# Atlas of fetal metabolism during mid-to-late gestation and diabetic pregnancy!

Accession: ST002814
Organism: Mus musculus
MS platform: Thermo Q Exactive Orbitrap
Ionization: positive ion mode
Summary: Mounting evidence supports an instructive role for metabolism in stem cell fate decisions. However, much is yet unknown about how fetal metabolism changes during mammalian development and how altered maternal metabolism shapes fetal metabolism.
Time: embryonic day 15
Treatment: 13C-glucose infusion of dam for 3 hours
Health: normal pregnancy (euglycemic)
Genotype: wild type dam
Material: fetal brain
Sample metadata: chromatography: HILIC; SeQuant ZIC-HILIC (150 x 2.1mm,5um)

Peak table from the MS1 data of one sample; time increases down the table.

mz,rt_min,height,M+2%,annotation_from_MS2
782.568,1.51,1.6e7,-,
768.568,1.51,8.4e6,16,
730.537,1.51,8.0e6,-,
808.583,1.51,7.7e6,-,
706.537,1.51,7.3e6,11,PC 30:0; C38H76NO8P [M+H]+
806.568,1.51,7.0e6,-,
704.521,1.51,6.4e6,-,
786.599,1.51,6.4e6,19,PC 36:2; C44H84NO8P [M+H]+
810.598,1.51,5.4e6,19,
780.552,1.51,3.6e6,-,
756.552,1.51,3.1e6,-,
502.315,1.51,2.7e6,-,
282.223,1.51,2.3e6,-,
832.583,1.51,2.3e6,-,
81.394,1.51,2.2e6,-,
834.599,1.51,2.1e6,-,
310.310,1.51,2.0e6,-,
754.536,1.51,1.5e6,-,
766.554,1.51,1.3e6,-,
836.612,1.51,1.0e6,-,
81.506,1.51,9.7e5,-,
84.285,1.51,9.4e5,-,
86.951,1.51,8.7e5,-,
84.620,1.51,7.2e5,-,
746.567,1.51,6.4e5,-,
702.505,1.51,5.5e5,-,
718.573,1.51,5.3e5,-,
918.575,1.51,5.1e5,-,
794.603,1.51,4.9e5,-,
738.572,1.51,4.6e5,-,
85.396,1.51,4.5e5,-,
724.526,1.51,4.5e5,-,
718.537,1.51,4.5e5,-,
87.063,1.51,4.4e5,-,
384.771,1.51,3.9e5,-,
744.589,1.51,3.7e5,-,
78.503,1.51,3.6e5,-,
438.378,1.51,3.6e5,-,
87.399,1.51,3.5e5,-,
89.842,1.51,3.5e5,-,
78.280,1.51,3.4e5,-,
485.289,1.51,3.3e5,-,
394.352,1.51,3.2e5,-,
792.588,1.51,3.1e5,-,
504.618,1.51,2.9e5,-,
504.015,1.51,2.7e5,-,
72.044,1.51,2.7e5,-,
526.430,1.51,2.5e5,-,
744.554,1.51,2.5e5,-,
858.598,1.51,2.5e5,-,
482.404,1.51,2.5e5,-,
452.394,1.51,2.4e5,-,
376.342,1.51,2.4e5,-,
282.291,1.56,1.6e6,-,
678.505,1.56,1.3e6,16,
282.248,1.56,8.1e5,-,
325.321,1.56,7.4e5,-,
312.325,1.56,6.2e5,-,
282.340,1.56,6.0e5,-,
466.175,1.56,5.3e5,-,
378.248,1.56,3.7e5,-,
444.331,1.56,3.3e5,-,
742.551,1.56,3.0e5,-,
300.700,1.56,2.9e5,-,
619.612,1.56,2.8e5,-,
488.357,1.56,2.8e5,-,
408.368,1.56,2.8e5,-,
451.164,1.56,2.4e5,-,
282.278,1.61,3.9e8,2,
563.550,1.61,1.6e8,-,
280.263,1.61,1.1e8,2,
561.534,1.61,4.0e7,-,
537.534,1.61,2.5e7,6,C34H69N2O2+
299.305,1.61,2.2e7,2,C18H39N2O+
565.565,1.61,1.8e7,7,
297.289,1.61,1.5e7,-,
284.294,1.61,1.4e7,-,
298.273,1.61,4.8e6,-,
263.236,1.61,3.6e6,-,
559.519,1.61,3.4e6,-,
535.519,1.61,3.3e6,-,
265.252,1.61,2.1e6,-,
387.192,1.61,2.0e6,-,
591.581,1.61,2.0e6,-,
387.179,1.61,1.4e6,-,
563.903,1.61,9.1e5,-,
593.597,1.61,8.3e5,-,
245.226,1.61,8.3e5,-,
70.569,1.61,7.2e5,-,
563.185,1.61,7.1e5,-,
746.604,1.61,5.8e5,-,
668.464,1.61,5.6e5,-,
247.242,1.61,5.3e5,-,
301.321,1.61,5.3e5,-,
170.117,1.61,5.2e5,-,
283.233,1.61,5.1e5,-,
468.190,1.61,4.9e5,-,
563.206,1.61,4.7e5,-,
140.886,1.61,3.7e5,-,
184.169,1.61,3.7e5,-,
